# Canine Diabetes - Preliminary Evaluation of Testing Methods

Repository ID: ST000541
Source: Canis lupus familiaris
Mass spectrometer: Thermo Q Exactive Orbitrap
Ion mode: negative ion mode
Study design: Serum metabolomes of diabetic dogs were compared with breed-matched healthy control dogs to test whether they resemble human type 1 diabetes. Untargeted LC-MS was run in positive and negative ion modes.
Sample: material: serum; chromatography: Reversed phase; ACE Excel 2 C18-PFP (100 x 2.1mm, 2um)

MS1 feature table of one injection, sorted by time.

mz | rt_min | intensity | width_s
297.0492 | 9.90 | 1.9e5 | 2
530.2790 | 9.90 | 1.7e5 | 3
185.0720 | 9.90 | 1.7e5 | 2
433.1139 | 9.90 | 9.1e4 | 2
113.9889 | 9.91 | 1.7e5 | 154
423.0583 | 9.91 | 9.9e4 | 2
443.1559 | 9.92 | 3.3e5 | 2
355.0710 | 9.92 | 3.2e5 | 2
361.0880 | 9.92 | 1.9e5 | 2
275.0568 | 9.92 | 1.0e5 | 4
271.1184 | 9.92 | 9.4e4 | 2
293.1006 | 9.92 | 3.7e5 | 2
343.2124 | 9.93 | 1.8e5 | 2
580.2556 | 9.93 | 1.5e5 | 2
93.0074 | 9.93 | 9.5e4 | 17
88.9876 | 9.94 | 5.3e5 | 4
336.6568 | 9.94 | 2.1e5 | 8
415.1431 | 9.94 | 1.1e5 | 4
209.0368 | 9.94 | 9.2e4 | 2
572.2426 | 9.95 | 2.1e5 | 4
170.8708 | 9.95 | 4.6e5 | 2
172.8677 | 9.95 | 3.1e5 | 2
126.8810 | 9.95 | 2.8e5 | 1
128.8781 | 9.95 | 2.0e5 | 1
650.2573 | 9.95 | 1.6e5 | 3
347.1243 | 9.96 | 3.5e5 | 2
712.2318 | 9.96 | 8.9e4 | 2
644.2428 | 9.96 | 4.9e5 | 3
178.0510 | 9.96 | 1.5e5 | 2
187.8608 | 9.96 | 3.4e5 | 3
189.8580 | 9.96 | 2.3e5 | 3
140.0429 | 9.96 | 1.9e5 | 3
241.1080 | 9.96 | 1.4e5 | 3
199.8050 | 9.97 | 6.5e5 | 2
131.0362 | 9.97 | 1.5e5 | 2
107.0249 | 9.97 | 1.3e5 | 3
179.8410 | 9.97 | 9.8e4 | 1
255.8220 | 9.97 | 4.9e5 | 2
161.8424 | 9.97 | 3.6e5 | 3
674.3207 | 9.97 | 1.1e5 | 9
116.0254 | 9.97 | 9.8e4 | 16
161.0456 | 9.97 | 9.8e4 | 29
181.8378 | 9.97 | 9.0e4 | 1
257.8191 | 9.97 | 4.8e5 | 2
107.0361 | 9.97 | 3.1e5 | 3
584.2724 | 9.97 | 2.2e5 | 3
201.8022 | 9.97 | 1.8e5 | 2
259.8159 | 9.97 | 1.5e5 | 2
79.9544 | 9.97 | 1.4e5 | 2
166.8330 | 9.98 | 4.9e5 | 3
614.2061 | 9.98 | 1.3e5 | 3
128.6985 | 9.98 | 9.2e4 | 2
514.5889 | 9.98 | 3.4e5 | 3
496.2735 | 9.98 | 1.1e5 | 3
214.1446 | 9.98 | 1.8e5 | 2
660.3414 | 9.98 | 1.1e5 | 2
440.9604 | 9.99 | 4.6e5 | 2
92.0066 | 9.99 | 2.6e5 | 128
93.0075 | 9.99 | 1.3e5 | 1
170.8332 | 9.99 | 2.2e5 | 2
444.9539 | 9.99 | 1.3e5 | 1
121.0294 | 9.99 | 1.2e5 | 1
255.1600 | 10.00 | 2.9e5 | 2
143.0498 | 10.00 | 1.5e5 | 3
172.8304 | 10.00 | 1.4e5 | 3
168.8360 | 10.00 | 1.3e5 | 1
879.3612 | 10.00 | 1.2e5 | 2
111.0198 | 10.00 | 1.2e5 | 1
148.0516 | 10.00 | 1.2e5 | 2
108.0202 | 10.00 | 1.2e5 | 15
686.1109 | 10.00 | 1.2e5 | 2
326.1247 | 10.00 | 3.2e5 | 2
409.9873 | 10.00 | 1.4e5 | 2
100.9607 | 10.00 | 1.3e5 | 38
403.9960 | 10.00 | 9.5e4 | 2
107.0495 | 10.01 | 2.9e5 | 2
651.1396 | 10.01 | 1.8e5 | 1
645.1964 | 10.01 | 1.3e5 | 2
152.0465 | 10.01 | 1.1e5 | 8
213.1129 | 10.01 | 2.2e5 | 2
222.1130 | 10.01 | 1.9e5 | 2
378.0949 | 10.01 | 1.9e5 | 2
410.0762 | 10.01 | 4.8e5 | 3
367.2128 | 10.02 | 4.2e5 | 2
228.1601 | 10.02 | 2.0e5 | 2
338.0777 | 10.02 | 3.0e5 | 2
416.0937 | 10.02 | 2.5e5 | 2
173.1182 | 10.03 | 4.7e5 | 3
319.1296 | 10.03 | 4.1e5 | 2
261.0745 | 10.03 | 9.8e4 | 2
498.2899 | 10.04 | 2.3e5 | 3
211.0973 | 10.04 | 1.2e5 | 4
269.1395 | 10.04 | 1.1e5 | 3
122.0361 | 10.04 | 2.0e5 | 38
163.0625 | 10.04 | 1.2e5 | 46
131.0362 | 10.04 | 1.1e5 | 48
275.0053 | 10.06 | 2.6e5 | 4
347.2437 | 10.06 | 2.3e5 | 2
175.9594 | 10.06 | 1.7e5 | 84
343.1396 | 10.06 | 9.3e4 | 2
